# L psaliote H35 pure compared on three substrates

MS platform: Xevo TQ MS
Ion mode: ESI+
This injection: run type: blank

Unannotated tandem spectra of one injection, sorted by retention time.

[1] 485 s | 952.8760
{160.0726 / 8276; 161.0793 / 1066; 283.2588 / 1219; 564.1765 / 1249; 637.4995 / 983; 653.4727 / 1932; 655.4969 / 1292; 657.4926 / 1622; 672.4935 / 1349; 673.5043 / 1482; 758.6059 / 2447; 758.6431 / 2383; 775.5905 / 1588; 775.6359 / 6774; 776.6323 / 4456; 777.6375 / 1582; 915.7162 / 1433; 933.6706 / 1514; 933.7188 / 10000; 934.7130 / 8480; 935.7078 / 1387; 935.7446 / 1295}

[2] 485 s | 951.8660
{160.0742 / 3366; 283.2560 / 830; 339.2390 / 1147; 353.2236 / 764; 639.4944 / 791; 671.4748 / 1267; 673.4944 / 736; 739.6140 / 653; 757.6237 / 3470; 758.6099 / 2400; 759.6271 / 754; 774.6466 / 1021; 775.6354 / 10000; 776.6324 / 2822; 776.6618 / 764; 792.6548 / 661; 793.6540 / 791; 933.7158 / 6370; 934.6945 / 1958; 934.7299 / 4198; 934.7766 / 1784; 935.7288 / 1157}

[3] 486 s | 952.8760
{132.0836 / 1253; 160.0731 / 5522; 160.1458 / 2127; 160.1942 / 1089; 283.2625 / 3249; 340.2579 / 1868; 353.2332 / 1606; 655.4910 / 1158; 657.5008 / 1245; 671.4935 / 2764; 757.6246 / 5361; 758.6258 / 4120; 775.6304 / 8030; 775.6570 / 2858; 776.6005 / 1141; 776.6454 / 4409; 933.7167 / 10000; 934.7068 / 6093; 934.7379 / 4238; 934.9335 / 2525; 935.7261 / 2559; 950.7233 / 1297}

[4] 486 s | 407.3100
{123.0833 / 2129; 157.1036 / 2289; 173.1295 / 4231; 183.1136 / 3111; 185.1330 / 3133; 195.1157 / 2359; 199.1469 / 2620; 209.1356 / 2718; 223.1514 / 2661; 235.1469 / 2681; 249.1620 / 8658; 250.1659 / 3275; 251.1809 / 6387; 282.1927 / 2129; 283.2473 / 3801; 291.2115 / 5600; 349.2776 / 3043; 349.2993 / 3568; 368.3876 / 2522; 375.3018 / 10000; 376.3089 / 4160; 388.1919 / 2326}

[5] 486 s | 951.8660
{160.0760 / 6973; 283.2645 / 998; 317.1315 / 691; 353.2259 / 716; 377.3148 / 839; 494.3822 / 809; 671.4767 / 1238; 672.4998 / 920; 740.5395 / 2164; 757.6269 / 2781; 758.6386 / 701; 774.6424 / 1123; 775.6289 / 3925; 775.6701 / 2081; 776.6287 / 3050; 776.6589 / 1446; 777.6204 / 683; 784.4250 / 769; 932.7067 / 718; 933.7262 / 10000; 934.7149 / 5217; 935.7239 / 2223}

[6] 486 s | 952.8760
{160.0760 / 5866; 160.1952 / 737; 161.0790 / 1808; 283.2634 / 1518; 284.2661 / 849; 400.2817 / 1183; 467.3638 / 692; 532.4031 / 1127; 581.5215 / 759; 671.4969 / 728; 739.6005 / 964; 757.6220 / 3864; 758.6196 / 3573; 759.6270 / 953; 774.6575 / 1367; 775.6351 / 7259; 776.6437 / 5487; 777.6297 / 1228; 933.7115 / 10000; 934.7169 / 7711; 935.7176 / 2141; 936.7299 / 748}

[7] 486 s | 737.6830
{144.1021 / 311; 236.1484 / 2339; 456.3651 / 3159; 457.3713 / 1010; 474.3780 / 10000; 475.3824 / 2558; 476.3862 / 389; 480.3697 / 1991; 481.3696 / 854; 498.3786 / 4339; 499.3801 / 1088; 599.5010 / 351}

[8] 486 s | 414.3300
{121.0639 / 3258; 122.0735 / 6208; 136.1261 / 1185; 150.0671 / 10000; 150.0775 / 1319; 150.1483 / 1778; 151.0719 / 4501; 152.0829 / 2538; 165.0927 / 1244; 191.0981 / 3673; 192.1066 / 1185; 193.1005 / 1896; 218.1351 / 1778; 268.0812 / 1176; 294.1163 / 1422; 372.2274 / 1244; 385.2939 / 1244; 394.3121 / 1126; 395.3357 / 1185; 399.0130 / 1363; 400.1686 / 1185; 408.1270 / 3022}

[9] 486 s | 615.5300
{81.0721 / 10000; 111.0449 / 6933; 119.0828 / 5442; 135.1175 / 6054; 179.1765 / 4563; 214.1708 / 6491; 229.1568 / 4036; 239.1133 / 6230; 250.2256 / 3948; 261.2145 / 4036; 277.2162 / 9739; 279.1378 / 4651; 301.2521 / 5266; 334.2318 / 6491; 347.2878 / 8860; 357.3617 / 5266; 376.3010 / 5879; 393.3034 / 4380; 404.9756 / 5527; 543.4879 / 4475; 599.5226 / 5974; 606.3167 / 6757}

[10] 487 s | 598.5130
{83.0864 / 7958; 136.1227 / 5921; 175.0782 / 3593; 187.1521 / 5921; 199.1454 / 4076; 202.0422 / 2620; 203.1802 / 5338; 237.1590 / 3690; 265.1554 / 4174; 272.2496 / 10000; 279.2308 / 4660; 328.3003 / 2620; 337.2817 / 4076; 339.2903 / 3009; 403.1904 / 3106; 513.3934 / 2815; 544.4655 / 2815; 567.3748 / 3495; 568.3556 / 3593; 579.4617 / 3882; 581.4590 / 3106; 598.5200 / 7440}

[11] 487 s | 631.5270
{95.0831 / 1711; 105.0728 / 1198; 125.0928 / 1485; 135.1210 / 1198; 179.1036 / 3165; 184.0786 / 1155; 187.0890 / 1540; 225.1827 / 2224; 249.1546 / 1047; 283.2677 / 3151; 299.2044 / 1240; 304.1290 / 1240; 339.3024 / 1753; 349.2253 / 10000; 349.2396 / 8201; 354.1993 / 1198; 357.1815 / 1198; 380.2875 / 1881; 409.3434 / 1411; 431.3787 / 1540; 476.2078 / 1411; 592.4960 / 1369}

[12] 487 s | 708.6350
{154.0853 / 3486; 173.0887 / 2385; 253.2098 / 3576; 277.1585 / 3760; 309.1025 / 2842; 332.1451 / 5184; 377.3155 / 3760; 378.3294 / 4771; 407.3282 / 6053; 446.3499 / 10000; 472.3693 / 9654; 474.3746 / 2763; 474.3982 / 2929; 484.3644 / 9722; 495.2619 / 3576; 564.4716 / 3027; 608.3702 / 3668; 627.3486 / 2385; 656.4559 / 5045; 663.4501 / 4951; 666.5416 / 3119; 678.4604 / 7795}

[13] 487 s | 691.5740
{120.0052 / 2639; 147.0774 / 6798; 150.0887 / 1920; 313.2744 / 2479; 323.1776 / 2720; 337.2764 / 2230; 338.2773 / 3758; 364.2739 / 2301; 377.3101 / 2639; 379.2397 / 4039; 411.3248 / 1840; 432.3257 / 6682; 435.2886 / 3598; 446.3705 / 2000; 579.3365 / 2238; 631.4943 / 6636; 642.5079 / 2080; 649.4200 / 10000; 653.4494 / 2720; 672.4813 / 9360; 675.4513 / 2319; 687.8001 / 1920}

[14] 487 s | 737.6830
{236.1492 / 1550; 456.3700 / 3804; 457.3700 / 867; 474.3787 / 10000; 474.4245 / 385; 475.3814 / 3804; 476.3803 / 927; 480.3570 / 1191; 480.3777 / 1448; 481.3517 / 544; 481.3751 / 639; 498.3783 / 3694; 499.3845 / 999; 599.4954 / 555}

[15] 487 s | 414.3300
{107.0486 / 904; 125.0982 / 700; 135.0882 / 700; 150.0678 / 3121; 151.0681 / 3366; 151.0793 / 1216; 153.0836 / 1167; 166.0452 / 525; 190.0988 / 1370; 191.1081 / 10000; 191.1176 / 4188; 192.1116 / 1679; 195.0629 / 729; 205.1213 / 787; 220.1365 / 525; 301.1873 / 583; 331.9945 / 817; 345.0988 / 1983; 353.2114 / 846; 358.3008 / 525; 400.1707 / 933; 401.1806 / 1867}

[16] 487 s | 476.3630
{132.0821 / 1577; 133.0635 / 378; 143.0881 / 467; 158.0559 / 445; 160.0764 / 10000; 161.0771 / 734; 181.0475 / 1089; 189.1693 / 328; 195.1232 / 1378; 199.1249 / 445; 219.1364 / 578; 231.1142 / 400; 355.0923 / 356; 383.2974 / 689; 401.3274 / 578; 405.1259 / 445; 413.3266 / 334; 422.3133 / 1644; 436.3332 / 445; 457.3083 / 622; 459.3899 / 356; 462.3478 / 444}

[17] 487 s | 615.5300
{81.0725 / 4350; 95.0840 / 6852; 135.1170 / 5926; 221.2204 / 10000; 234.2388 / 6507; 243.2092 / 9447; 261.2229 / 6113; 267.1522 / 7312; 277.2148 / 5926; 278.2259 / 4074; 279.2423 / 8334; 335.2986 / 4630; 339.2913 / 9164; 340.2949 / 6113; 403.9793 / 4444; 412.7057 / 3611; 504.4007 / 3981; 523.4537 / 5370; 544.4778 / 9572; 568.2658 / 7871; 598.4940 / 5228; 599.5052 / 5325}

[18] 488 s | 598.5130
{121.1050 / 9146; 163.1498 / 4269; 174.0643 / 2927; 177.1050 / 2805; 203.1590 / 5000; 217.2022 / 3293; 250.1370 / 3293; 250.8404 / 4513; 262.2234 / 3049; 263.0828 / 3171; 263.1495 / 6462; 263.2342 / 4513; 317.2386 / 3658; 378.3197 / 10000; 392.3042 / 3415; 497.2974 / 3782; 542.4559 / 3658; 558.4739 / 3293; 568.3675 / 3171; 579.4480 / 5975; 580.4843 / 9266; 582.5311 / 5120}

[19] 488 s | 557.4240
{119.0805 / 836; 131.0512 / 3193; 144.0917 / 631; 149.1255 / 580; 176.0733 / 972; 179.1779 / 477; 221.1063 / 886; 237.1234 / 555; 249.2279 / 580; 253.2778 / 546; 266.2774 / 614; 278.1978 / 546; 279.1834 / 1381; 302.2230 / 477; 323.2160 / 920; 449.3706 / 580; 515.4042 / 10000; 515.6149 / 494; 516.4144 / 5581; 539.5141 / 614; 541.4525 / 853; 546.5334 / 665}

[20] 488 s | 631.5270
{149.1383 / 724; 157.1099 / 840; 161.0612 / 607; 205.1165 / 1471; 209.1222 / 1457; 235.1652 / 887; 241.1922 / 654; 249.1493 / 887; 264.2703 / 1120; 277.2227 / 747; 283.2579 / 957; 290.1306 / 1167; 305.2469 / 864; 323.1733 / 1518; 337.2702 / 1758; 337.2901 / 1275; 349.2383 / 10000; 350.2419 / 2475; 352.2641 / 630; 354.2194 / 1167; 591.4033 / 770; 600.4114 / 2569}

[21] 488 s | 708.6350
{151.1491 / 1460; 188.1575 / 2163; 314.2753 / 1730; 332.1508 / 3043; 387.1570 / 1190; 419.3746 / 1244; 427.3203 / 3190; 446.3417 / 3949; 472.3578 / 10000; 472.6787 / 3137; 473.3726 / 1947; 499.3909 / 1190; 530.3962 / 1569; 535.3040 / 2705; 551.3398 / 2762; 569.2985 / 2056; 607.3824 / 1730; 663.3874 / 1676; 664.4261 / 1298; 665.4610 / 1244; 670.4146 / 3084; 692.4658 / 1298}

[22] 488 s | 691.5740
{158.1544 / 1309; 161.0559 / 1428; 184.1243 / 1785; 191.0724 / 1388; 313.2728 / 3174; 331.2526 / 7257; 364.2935 / 3055; 364.4034 / 1309; 379.2374 / 2381; 379.2790 / 1190; 432.3256 / 2816; 456.3362 / 3411; 457.3277 / 1150; 512.4180 / 1150; 515.4373 / 1309; 519.7584 / 1309; 575.5068 / 2008; 642.5163 / 1111; 649.5381 / 1270; 654.4184 / 3094; 677.4011 / 1349; 691.5657 / 10000}

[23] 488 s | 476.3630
{119.0845 / 462; 132.0813 / 693; 133.0666 / 881; 160.0727 / 10000; 161.0757 / 1405; 162.0894 / 756; 197.0799 / 818; 197.2379 / 535; 220.0383 / 441; 237.1494 / 464; 239.1032 / 787; 240.1041 / 467; 258.1015 / 535; 266.9981 / 441; 307.1126 / 504; 347.1225 / 1354; 363.1722 / 1227; 369.2681 / 472; 379.1147 / 567; 395.1187 / 598; 416.3153 / 1417; 419.2348 / 441}

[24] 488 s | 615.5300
{69.0711 / 2900; 93.0692 / 5485; 119.0891 / 2711; 121.1046 / 3844; 152.1441 / 5041; 161.1384 / 3909; 261.2060 / 4653; 261.2224 / 5474; 263.2424 / 2459; 277.2187 / 4349; 278.2177 / 2773; 335.2420 / 2900; 339.2894 / 3891; 355.0611 / 2963; 357.0654 / 4098; 407.3576 / 8258; 505.4079 / 5228; 508.4545 / 3090; 523.4542 / 2711; 525.4528 / 10000; 598.4887 / 3520; 599.4965 / 8274}

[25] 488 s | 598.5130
{67.0606 / 2588; 121.0966 / 6349; 146.1077 / 6115; 152.0520 / 3030; 159.1129 / 3292; 175.1479 / 3175; 219.1120 / 3646; 261.2090 / 2471; 262.2599 / 10000; 269.2097 / 2940; 275.1736 / 3646; 314.3395 / 5528; 315.2321 / 4116; 431.2323 / 2823; 495.4106 / 2588; 525.4758 / 2705; 541.4548 / 2823; 543.4697 / 5528; 559.5139 / 4470; 567.3416 / 7058; 582.5272 / 2588; 596.4948 / 3057}

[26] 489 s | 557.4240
{93.0742 / 716; 131.0477 / 931; 145.0682 / 1271; 185.0888 / 1163; 193.0962 / 1432; 197.0939 / 716; 223.1079 / 1127; 228.1460 / 1038; 235.1075 / 606; 276.2648 / 716; 279.1742 / 1378; 281.1904 / 583; 285.1330 / 841; 354.1123 / 609; 397.3042 / 1074; 464.2947 / 752; 483.3906 / 924; 484.3939 / 1037; 496.3541 / 698; 515.4067 / 10000; 516.4064 / 4778; 517.4045 / 1324}

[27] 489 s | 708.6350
{140.0573 / 3487; 198.0935 / 1888; 243.1824 / 3707; 281.1701 / 1888; 295.1648 / 3777; 299.2679 / 3006; 327.1447 / 2238; 332.1453 / 3006; 370.3623 / 2238; 454.3628 / 3148; 455.3538 / 2168; 472.3635 / 10000; 473.3674 / 3148; 474.3694 / 4754; 551.3558 / 1748; 597.3466 / 1958; 607.3843 / 1888; 633.2219 / 1888; 669.4796 / 2658; 670.4673 / 5604; 692.4916 / 1958; 706.5452 / 2238}

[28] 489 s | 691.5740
{93.0681 / 10000; 131.0800 / 2699; 282.2705 / 3099; 352.1931 / 2599; 364.2787 / 3200; 365.3032 / 3799; 379.2439 / 3398; 399.1882 / 3099; 409.3187 / 8101; 432.3323 / 8200; 435.2788 / 3498; 435.3727 / 3000; 438.3314 / 4798; 516.3756 / 2799; 536.4168 / 3898; 552.5289 / 3000; 574.5068 / 3000; 631.4956 / 2899; 642.5368 / 3779; 651.4664 / 7101; 652.3699 / 2824; 672.4449 / 3299}

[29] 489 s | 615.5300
{123.1203 / 2343; 135.1189 / 2182; 137.1257 / 2572; 149.1309 / 1997; 159.1183 / 2973; 171.1189 / 2400; 247.2330 / 2743; 261.2232 / 10000; 277.1912 / 1943; 278.2229 / 2685; 284.0397 / 1943; 293.2472 / 2858; 297.2339 / 3015; 297.2509 / 3301; 337.2735 / 3144; 339.2872 / 6399; 357.0620 / 2228; 491.3759 / 2400; 519.4396 / 2285; 543.4781 / 2514; 599.4910 / 2914; 600.5084 / 4627}

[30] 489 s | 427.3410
{110.0979 / 2576; 149.0976 / 7204; 165.0844 / 7052; 165.0940 / 10000; 165.1051 / 3681; 165.1543 / 5795; 171.1196 / 2576; 175.1446 / 2703; 187.1124 / 2189; 208.1993 / 3091; 233.1482 / 2703; 311.2917 / 2189; 367.3489 / 3607; 377.3091 / 3607; 377.3285 / 2189; 384.3381 / 6825; 395.3237 / 7468; 399.3517 / 2576; 401.3389 / 3734; 409.3428 / 3734; 411.3602 / 7985; 412.3659 / 2319}

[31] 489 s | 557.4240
{81.0715 / 988; 93.0679 / 418; 109.0648 / 851; 131.0485 / 526; 132.0581 / 520; 133.0679 / 511; 133.1025 / 474; 176.0752 / 758; 251.1430 / 975; 262.2961 / 635; 277.2170 / 433; 278.1596 / 511; 279.1741 / 1036; 301.2210 / 511; 319.2451 / 959; 331.2264 / 418; 373.3015 / 511; 484.3977 / 449; 515.4059 / 10000; 516.4135 / 6074; 517.4008 / 739; 517.4269 / 1191}

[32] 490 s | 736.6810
{236.1482 / 1139; 456.3697 / 2369; 457.3693 / 881; 474.3783 / 10000; 475.3799 / 2287; 480.3535 / 473; 480.3713 / 1649; 481.3746 / 648; 498.3792 / 3651; 499.3814 / 912; 734.6007 / 413; 736.6756 / 455}

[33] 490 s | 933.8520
{319.2302 / 1831; 637.4830 / 10000; 638.4861 / 2897; 639.4904 / 2785; 653.4343 / 1284; 653.4754 / 4245; 654.5001 / 1186; 657.4637 / 897; 657.4954 / 1081}

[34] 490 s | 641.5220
{89.0575 / 1934; 93.0768 / 2157; 117.0692 / 1673; 157.0998 / 1571; 159.1113 / 1710; 221.0820 / 2195; 247.1543 / 1745; 248.0965 / 2863; 265.1603 / 2976; 277.2187 / 2454; 293.1514 / 3943; 293.1893 / 9149; 294.1469 / 2562; 294.1616 / 3447; 311.1620 / 3828; 311.2053 / 10000; 312.1670 / 3979; 451.3142 / 3086; 586.4453 / 2454; 599.4603 / 2937; 623.6136 / 3718; 626.6098 / 2046}

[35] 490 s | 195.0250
{115.9667 / 3265; 131.0885 / 5309; 135.0387 / 4898; 138.0652 / 9593; 143.0719 / 10000; 153.0683 / 2858; 154.9417 / 3471; 166.1315 / 2655; 167.0859 / 5920; 171.1166 / 4040; 178.0744 / 4287; 179.0768 / 3265; 182.0990 / 3924; 182.1111 / 3629}

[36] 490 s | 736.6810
{236.1501 / 1437; 456.3673 / 2456; 457.3685 / 841; 474.3795 / 10000; 475.3788 / 3216; 480.3751 / 1167; 481.3699 / 755; 498.3828 / 4243; 499.3627 / 503; 499.3927 / 782; 734.5909 / 574}

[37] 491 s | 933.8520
{319.2261 / 2066; 637.4766 / 10000; 637.5110 / 1468; 638.4865 / 3107; 639.4920 / 3046; 653.4705 / 8003; 654.4695 / 1131; 875.6803 / 790}

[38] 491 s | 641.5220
{85.0651 / 1194; 121.1034 / 2051; 174.1057 / 1500; 207.0787 / 1623; 213.0924 / 1408; 225.1320 / 1928; 226.1328 / 2113; 237.0724 / 2326; 248.0913 / 1867; 265.1601 / 3689; 293.1496 / 2473; 293.1663 / 1486; 293.1963 / 2332; 311.1652 / 3184; 312.1761 / 1165; 312.2054 / 1325; 313.2711 / 2265; 314.2722 / 1286; 599.4826 / 1347; 608.3889 / 2847; 623.4316 / 1286; 641.5178 / 10000}

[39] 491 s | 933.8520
{119.0844 / 881; 579.4467 / 1127; 637.4512 / 1642; 637.4811 / 10000; 638.4841 / 3713; 639.4899 / 2690; 640.4934 / 1904; 653.4794 / 3874; 654.4784 / 2239; 917.6903 / 1399}

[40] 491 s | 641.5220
{145.0989 / 2615; 157.1040 / 1549; 165.0898 / 1336; 191.0906 / 1670; 237.0951 / 1306; 237.1646 / 1700; 248.0878 / 1973; 259.2501 / 1275; 265.1589 / 2915; 277.2213 / 1640; 293.1509 / 10000; 293.1657 / 3539; 293.1941 / 4375; 311.1649 / 5713; 311.1990 / 1909; 312.1551 / 1503; 312.2070 / 1275; 324.1933 / 1215; 333.2489 / 2156; 362.1609 / 1488; 362.2303 / 1275; 363.2823 / 3128}

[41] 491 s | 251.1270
{103.0568 / 2414; 105.0666 / 2277; 135.1246 / 1931; 141.0645 / 2346; 154.0774 / 1644; 155.0840 / 2000; 157.0939 / 1449; 169.0956 / 1572; 169.1056 / 2980; 171.1163 / 5312; 181.1070 / 2277; 183.1170 / 3725; 195.0358 / 1655; 195.1181 / 8369; 197.1339 / 3443; 209.1177 / 1520; 209.1291 / 5540; 210.1348 / 2483; 222.1425 / 10000; 225.1771 / 1576; 235.1559 / 1931; 236.1614 / 3381}

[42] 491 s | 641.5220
{147.0822 / 2900; 159.0817 / 4197; 195.1160 / 3299; 213.0926 / 2699; 233.1359 / 2599; 238.1730 / 3448; 248.0922 / 3899; 265.1196 / 3500; 265.1618 / 2749; 275.1749 / 2999; 283.1396 / 2699; 293.1460 / 4648; 293.1915 / 2654; 311.1642 / 10000; 311.2035 / 3569; 311.2513 / 2699; 312.2025 / 4020; 328.2186 / 3249; 457.4042 / 2900; 548.4190 / 3098; 613.3471 / 3098; 639.5172 / 2795}

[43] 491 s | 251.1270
{145.0881 / 2148; 145.0977 / 2894; 155.0828 / 3121; 157.1040 / 2578; 165.0671 / 1765; 167.0842 / 1832; 171.1181 / 1900; 181.1046 / 1900; 182.0786 / 2171; 183.1109 / 3867; 185.0686 / 1832; 195.1157 / 10000; 197.1269 / 3867; 205.1521 / 2236; 209.0293 / 3937; 209.1300 / 4072; 210.0090 / 1493; 212.1489 / 2240; 221.1202 / 2851; 223.1518 / 4410; 236.1516 / 2552; 237.1641 / 7187}

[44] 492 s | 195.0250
{95.0598 / 1334; 135.0001 / 1611; 138.0656 / 8311; 156.0110 / 1723; 165.0693 / 1445; 166.0715 / 877; 167.0913 / 701; 180.0959 / 10000; 181.1054 / 1556}

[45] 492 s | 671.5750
{68.0586 / 1075; 84.9519 / 1039; 97.8715 / 959; 114.1169 / 1684; 121.0946 / 1004; 151.9802 / 1147; 189.1843 / 1326; 199.1414 / 1111; 298.2782 / 1469; 333.2310 / 1505; 334.2410 / 1111; 363.1642 / 5127; 389.2553 / 1352; 389.2706 / 3179; 414.3103 / 1218; 416.3962 / 1039; 460.2750 / 1541; 590.6817 / 1039; 613.4799 / 10000; 630.5336 / 1218; 631.5486 / 1469; 632.3801 / 1290}

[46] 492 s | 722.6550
{129.0683 / 2237; 205.0742 / 1904; 228.8612 / 1952; 236.1405 / 1571; 329.1901 / 1952; 348.1400 / 1856; 367.3108 / 1714; 440.3365 / 1619; 443.3568 / 3999; 460.3469 / 6400; 460.3700 / 3077; 461.3684 / 10000; 469.1546 / 2333; 472.3871 / 1714; 473.3533 / 1714; 479.3347 / 1952; 480.3668 / 1667; 497.3782 / 2235; 579.4243 / 2190; 659.0720 / 4713; 676.4916 / 1571; 685.4398 / 9744}

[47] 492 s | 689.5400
{319.2154 / 10000; 351.1994 / 3444; 379.2372 / 3295; 379.2543 / 3266; 387.2004 / 4099; 407.2216 / 4018; 415.2344 / 7298; 415.2487 / 3070; 435.2682 / 4018; 577.3954 / 3363; 589.3713 / 3032; 631.3646 / 6561; 632.5063 / 3199; 641.5080 / 8661; 642.5155 / 9427; 648.5499 / 4099; 649.4301 / 6643; 649.5615 / 4292; 672.4716 / 4018; 673.4560 / 3032; 673.4962 / 4263; 687.5026 / 3591}

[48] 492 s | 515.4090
{149.1294 / 1242; 155.1812 / 1553; 175.0765 / 887; 176.0641 / 1021; 233.2282 / 776; 250.2599 / 1042; 262.2545 / 10000; 280.2670 / 806; 307.1160 / 1287; 347.1767 / 1109; 361.6516 / 1509; 363.1713 / 1509; 403.2433 / 3501; 404.2540 / 789; 419.2353 / 999; 442.2723 / 1309; 459.3076 / 798; 483.3702 / 1242; 484.3680 / 1265; 488.4776 / 931; 500.4947 / 1531; 515.4074 / 9893}

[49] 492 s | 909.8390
{105.0715 / 5055; 157.0982 / 4230; 249.1145 / 3291; 299.2298 / 5762; 302.1050 / 7641; 355.0744 / 4703; 403.2789 / 3408; 497.3650 / 3291; 573.4615 / 4348; 602.5016 / 5406; 613.4555 / 4109; 613.4865 / 10000; 615.5090 / 4895; 616.5069 / 6465; 624.5192 / 4703; 653.4552 / 6727; 757.5886 / 3645; 849.4702 / 4230; 873.6647 / 3879; 876.5369 / 9055; 880.5889 / 4348; 907.6971 / 3996}

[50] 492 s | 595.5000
{109.0973 / 3690; 121.0930 / 7381; 128.0642 / 3690; 135.1137 / 3571; 161.1956 / 2976; 168.1101 / 5952; 177.0955 / 3571; 197.1376 / 4403; 211.1081 / 5713; 227.1387 / 3095; 228.1773 / 3810; 231.1553 / 3095; 239.1430 / 5355; 263.2368 / 5000; 329.1701 / 3452; 429.3181 / 3690; 465.3669 / 3095; 469.3716 / 3929; 522.4327 / 8947; 539.4445 / 10000; 562.4310 / 3215; 577.4489 / 3215}

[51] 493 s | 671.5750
{204.0728 / 4345; 247.1225 / 2929; 295.1674 / 4546; 300.2897 / 3233; 301.2054 / 2464; 309.1850 / 3133; 339.3101 / 2829; 343.2246 / 3637; 389.2706 / 4242; 390.2785 / 3737; 431.8162 / 2728; 443.2692 / 3133; 502.3503 / 3030; 508.7031 / 2525; 611.4615 / 3233; 613.4700 / 6471; 614.4799 / 10000; 630.5241 / 2673; 630.5518 / 4398; 631.5414 / 3737; 641.4918 / 4646; 657.4109 / 5658}

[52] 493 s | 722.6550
{144.0988 / 996; 153.1301 / 1358; 440.3402 / 1063; 442.3520 / 2325; 443.3598 / 1779; 445.3451 / 1660; 458.3525 / 1925; 460.3659 / 10000; 460.3871 / 1992; 461.3636 / 3113; 461.3805 / 3293; 480.3704 / 4712; 498.3620 / 1602; 498.3857 / 1120; 579.4200 / 1753; 601.2554 / 2457; 662.3301 / 1095; 683.4704 / 1129; 685.4253 / 1961; 685.4575 / 1508; 687.5267 / 2723; 720.5737 / 1228}

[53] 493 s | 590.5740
{175.1538 / 547; 195.1089 / 868; 245.2249 / 1362; 250.2553 / 668; 262.2382 / 2144; 262.2533 / 10000; 263.2475 / 2024; 263.2642 / 914; 280.2580 / 1630; 313.2773 / 908; 315.2222 / 1722; 328.3206 / 761; 549.4023 / 2141; 550.3734 / 581; 550.4055 / 710; 551.4049 / 1015; 552.4149 / 1379; 552.4407 / 626; 553.4153 / 616; 572.5203 / 627; 572.5505 / 981; 573.5378 / 841}

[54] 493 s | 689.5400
{102.1271 / 313; 136.0816 / 356; 137.0565 / 1049; 172.1040 / 313; 177.1608 / 367; 191.0726 / 367; 292.9319 / 519; 408.2819 / 497; 415.2295 / 335; 435.2680 / 545; 577.4086 / 421; 631.4850 / 1512; 641.5074 / 1667; 641.5339 / 335; 648.5650 / 529; 649.4305 / 324; 650.3704 / 421; 650.4176 / 465; 672.4600 / 321; 672.4865 / 446; 687.5115 / 2566; 689.5360 / 10000}

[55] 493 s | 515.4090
{69.0655 / 327; 147.1258 / 206; 157.1064 / 206; 175.0933 / 299; 245.2316 / 262; 247.2420 / 785; 256.2643 / 411; 262.2548 / 10000; 263.2603 / 318; 280.2555 / 345; 363.1678 / 626; 403.2313 / 688; 403.2479 / 843; 404.2534 / 299; 419.2140 / 243; 459.2979 / 1205; 483.3751 / 1060; 483.4038 / 285; 488.4894 / 215; 500.4910 / 336; 515.4105 / 2101}

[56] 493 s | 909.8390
{119.0891 / 9399; 122.1130 / 3334; 133.0963 / 3638; 163.1095 / 3789; 163.1425 / 6668; 173.1249 / 3334; 182.1308 / 3334; 273.1792 / 5000; 277.2154 / 6972; 395.3327 / 5909; 454.3676 / 3638; 530.1541 / 4245; 589.4718 / 3789; 597.3307 / 4545; 599.4888 / 3638; 614.4933 / 3638; 617.5043 / 4245; 631.4786 / 5154; 653.4725 / 10000; 687.4917 / 6822; 791.4614 / 4395; 867.5682 / 4245}

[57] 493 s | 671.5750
{144.0846 / 2570; 151.1521 / 2381; 155.0479 / 4095; 245.2321 / 2381; 250.1477 / 2475; 251.1151 / 2835; 295.1720 / 5333; 310.1957 / 2381; 316.1058 / 3427; 321.1882 / 3238; 335.2207 / 3713; 389.2721 / 4909; 391.2558 / 4158; 433.1945 / 2570; 459.2809 / 10000; 613.4771 / 4351; 614.4828 / 7237; 630.5387 / 3885; 653.4974 / 3047; 655.4941 / 3238; 659.2939 / 5522; 671.5735 / 3519}

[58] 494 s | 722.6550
{125.1347 / 1680; 164.9119 / 1374; 191.1781 / 1183; 276.2762 / 1336; 346.1671 / 1181; 366.3011 / 992; 442.2911 / 1374; 442.3549 / 1150; 442.3732 / 1604; 443.3485 / 4160; 459.3489 / 2253; 460.3230 / 1068; 460.3596 / 10000; 460.3764 / 3673; 461.3737 / 2480; 498.3648 / 2657; 623.4486 / 5075; 681.4819 / 1030; 685.4318 / 2824; 693.4843 / 1107; 697.5348 / 1107; 707.6323 / 1450}

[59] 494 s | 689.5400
{96.0423 / 206; 184.1272 / 219; 225.0921 / 192; 319.2377 / 274; 327.2737 / 219; 361.1079 / 240; 377.3241 / 192; 401.1448 / 260; 631.4946 / 254; 633.4005 / 212; 641.3924 / 336; 641.5110 / 2211; 641.5409 / 281; 642.5085 / 404; 649.4869 / 226; 657.4940 / 199; 671.4747 / 254; 671.5283 / 219; 674.4513 / 295; 675.4741 / 267; 687.5213 / 878; 689.5339 / 10000}

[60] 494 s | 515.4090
{94.0639 / 507; 245.2225 / 436; 262.2240 / 482; 262.2456 / 10000; 262.2591 / 4978; 280.2638 / 760; 281.0472 / 794; 347.1792 / 959; 363.1690 / 1450; 403.1950 / 422; 403.2412 / 2239; 404.2670 / 605; 420.2360 / 422; 426.3494 / 464; 445.2017 / 577; 460.2992 / 587; 460.3272 / 605; 461.3201 / 1338; 483.4078 / 436; 499.4297 / 789; 500.4764 / 859; 515.4095 / 2761}
